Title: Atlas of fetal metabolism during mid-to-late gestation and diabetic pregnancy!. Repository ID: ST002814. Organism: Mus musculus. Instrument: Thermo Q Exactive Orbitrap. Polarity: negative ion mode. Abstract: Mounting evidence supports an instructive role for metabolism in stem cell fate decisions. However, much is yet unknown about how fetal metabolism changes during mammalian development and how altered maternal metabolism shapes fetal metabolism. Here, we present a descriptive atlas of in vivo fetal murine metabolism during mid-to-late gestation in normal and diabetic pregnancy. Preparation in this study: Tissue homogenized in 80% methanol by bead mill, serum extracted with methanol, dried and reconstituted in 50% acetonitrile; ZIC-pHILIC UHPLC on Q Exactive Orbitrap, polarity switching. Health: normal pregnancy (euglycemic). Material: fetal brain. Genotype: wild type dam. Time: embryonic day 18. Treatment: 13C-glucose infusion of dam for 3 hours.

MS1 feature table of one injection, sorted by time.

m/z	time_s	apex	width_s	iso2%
478.168	476	5.9e4	12	-
317.086	476	4.8e4	18	-
148.026	476	4.2e4	15	-
215.044	476	3.8e4	15	-
260.087	476	3.5e4	15	-
167.033	476	3.4e4	12	-
72.007	476	3.0e4	28	-
156.065	476	2.4e4	21	-
112.002	476	1.8e4	19	-
96.978	479	1.2e5	18	-
244.098	479	1.1e5	28	-
148.071	479	1.0e5	15	-
351.092	479	5.5e4	28	-
250.092	479	5.4e4	21	-
349.118	479	5.3e4	24	-
357.132	479	4.0e4	21	-
217.081	479	4.0e4	16	-
209.068	479	3.7e4	18	-
132.011	479	3.6e4	31	-
392.094	479	3.5e4	25	-
185.055	479	3.2e4	24	-
123.900	479	2.9e4	27	-
343.089	482	1.3e5	19	-
71.012	482	9.3e4	28	-
136.041	482	7.0e4	15	-
173.855	482	5.9e4	19	-
179.056	482	5.8e4	16	-
244.019	482	4.6e4	19	-
290.098	482	3.1e4	16	-
142.049	482	2.9e4	93	-
178.052	485	1.9e5	25	-
315.094	485	1.7e5	25	-
357.152	485	9.8e4	19	-
382.098	485	6.9e4	16	-
316.098	485	6.3e4	16	-
267.071	485	6.0e4	28	-
172.956	485	5.9e4	43	-
389.094	485	5.7e4	16	-
664.186	485	4.3e4	13	-
269.088	485	4.0e4	19	-
133.025	485	3.9e4	19	-
317.101	485	3.6e4	13	-
70.028	485	3.5e4	13	-
110.023	485	2.2e4	50	-
174.026	488	2.0e5	22	-
166.027	488	1.9e5	19	-
673.206	488	5.2e4	16	-
379.086	488	3.5e4	12	-
155.064	488	3.4e4	65	-
301.063	488	2.4e4	13	-
127.013	488	1.8e4	47	-
371.069	492	1.6e5	16	-
196.021	492	1.5e5	25	-
329.058	492	1.3e5	16	-
174.073	492	1.2e5	25	-
397.127	492	6.1e4	22	-
529.117	492	5.7e4	16	-
283.096	492	5.7e4	22	-
385.126	492	5.5e4	12	-
116.045	492	5.4e4	19	-
236.076	492	4.7e4	22	-
287.048	492	4.4e4	12	-
374.084	492	3.7e4	28	-
304.077	492	3.5e4	19	-
296.080	492	3.3e4	19	-
106.942	492	2.1e4	50	-
662.144	495	9.3e4	12	-
131.033	495	9.0e4	31	-
154.010	495	8.2e4	22	-
368.034	495	6.6e4	12	-
620.133	495	6.3e4	16	-
162.039	495	5.8e4	22	-
260.022	495	4.4e4	25	-
670.162	495	3.1e4	16	-
159.028	495	2.7e4	16	-
475.094	495	2.6e4	12	-
127.075	495	2.2e4	40	-
105.934	495	1.8e4	47	-
131.022	495	1.8e4	31	-
254.247	495	1.8e4	37	-
304.042	498	1.6e5	19	-
99.007	498	9.8e4	34	-
558.061	498	7.6e4	19	-
305.046	498	7.2e4	15	-
354.070	498	6.8e4	19	-
307.052	498	6.2e4	16	-
549.097	498	5.9e4	19	-
304.059	498	2.8e4	15	-
268.084	498	2.6e4	16	-
162.021	498	2.5e4	19	-
498.100	498	2.1e4	25	-
346.029	501	1.2e5	19	-
192.986	501	9.8e4	19	-
478.087	501	6.8e4	15	-
193.022	501	6.7e4	34	-
274.103	501	6.1e4	19	-
341.107	501	5.6e4	28	-
80.973	501	5.3e4	19	-
248.982	501	5.0e4	19	-
194.011	501	4.5e4	16	-
206.011	501	2.3e4	12	-
152.979	501	2.2e4	16	-
208.045	501	2.1e4	19	-
203.066	504	8.9e4	19	-
150.993	504	6.4e4	22	-
409.041	504	5.1e4	16	-
224.022	504	4.8e4	19	-
427.051	504	4.6e4	19	-
385.049	504	3.4e4	13	-
191.046	504	3.3e4	25	-
130.997	504	3.0e4	56	-
337.039	504	3.0e4	28	-
355.050	504	2.9e4	16	-
74.992	504	2.8e4	62	-
94.991	504	2.5e4	62	-
144.005	504	2.4e4	19	-
302.994	504	2.1e4	19	-
123.900	504	1.9e4	41	-
236.172	504	1.8e4	38	-
129.001	504	1.6e4	25	-
129.033	504	1.5e4	25	-
232.009	507	1.5e5	16	-
229.081	507	1.1e5	22	-
367.050	507	6.6e4	31	-
495.039	507	6.4e4	16	-
313.002	507	4.9e4	22	-
393.092	507	4.1e4	16	-
362.030	507	3.9e4	16	-
517.109	507	3.2e4	16	-
122.023	507	2.4e4	50	-
390.979	507	2.3e4	19	-
294.992	507	2.3e4	16	-
316.032	510	1.8e5	19	-
612.091	510	1.8e5	16	22
258.037	510	1.7e5	22	-
637.054	510	1.6e5	13	-
611.087	510	1.5e5	16	-
171.039	510	1.4e5	22	-
628.053	510	1.3e5	16	-
515.052	510	9.9e4	16	-
817.106	510	9.9e4	13	-
448.002	510	9.4e4	16	-
189.050	510	7.6e4	22	-
120.979	510	7.5e4	19	-
533.063	510	7.2e4	13	-
319.041	510	5.2e4	13	-
166.013	510	4.5e4	31	-
211.024	510	3.7e4	19	-
147.008	510	3.5e4	44	-
305.542	510	2.8e4	16	-
317.109	510	2.3e4	28	-
158.125	510	2.3e4	44	-
447.988	513	6.3e4	19	-
589.022	513	5.7e4	13	-
212.506	513	4.9e4	19	-
171.999	513	4.9e4	19	-
312.024	513	4.6e4	19	-
778.074	513	4.1e4	9	-
503.996	513	4.0e4	22	-
616.146	513	3.1e4	13	-
274.040	513	2.5e4	28	-
91.029	513	1.8e4	44	-
141.090	513	1.6e4	19	-
243.026	516	2.0e5	22	-
115.049	516	1.6e5	28	-
193.026	516	1.2e5	35	-
150.038	516	1.0e5	22	-
73.028	516	1.0e5	38	-
492.064	516	1.0e5	13	-
290.966	516	7.5e4	22	-
464.045	516	6.9e4	16	-
430.033	516	6.1e4	22	-
888.108	516	4.4e4	13	-
202.070	516	4.0e4	28	-
730.038	516	3.9e4	9	-
131.024	516	3.8e4	22	-
182.933	516	3.5e4	31	-
330.069	516	3.3e4	13	-
339.055	516	3.1e4	13	-
275.043	516	2.8e4	13	-
74.031	516	2.8e4	13	-
151.041	516	2.7e4	19	-
871.054	516	2.3e4	19	-
106.505	516	2.0e4	13	-
147.075	516	1.8e4	28	-
192.012	516	1.8e4	31	-
88.002	516	1.6e4	31	-
188.091	516	1.3e4	19	-
567.038	520	1.5e5	19	-
708.056	520	1.4e5	16	-
398.128	520	1.3e5	22	-
849.075	520	1.0e5	19	-
140.031	520	7.5e4	34	-
447.093	520	7.1e4	25	-
323.076	520	7.1e4	25	-
990.093	520	5.2e4	16	-
146.026	520	3.2e4	22	-
384.045	520	2.7e4	16	-
350.047	520	2.2e4	19	-
332.037	520	2.1e4	16	-
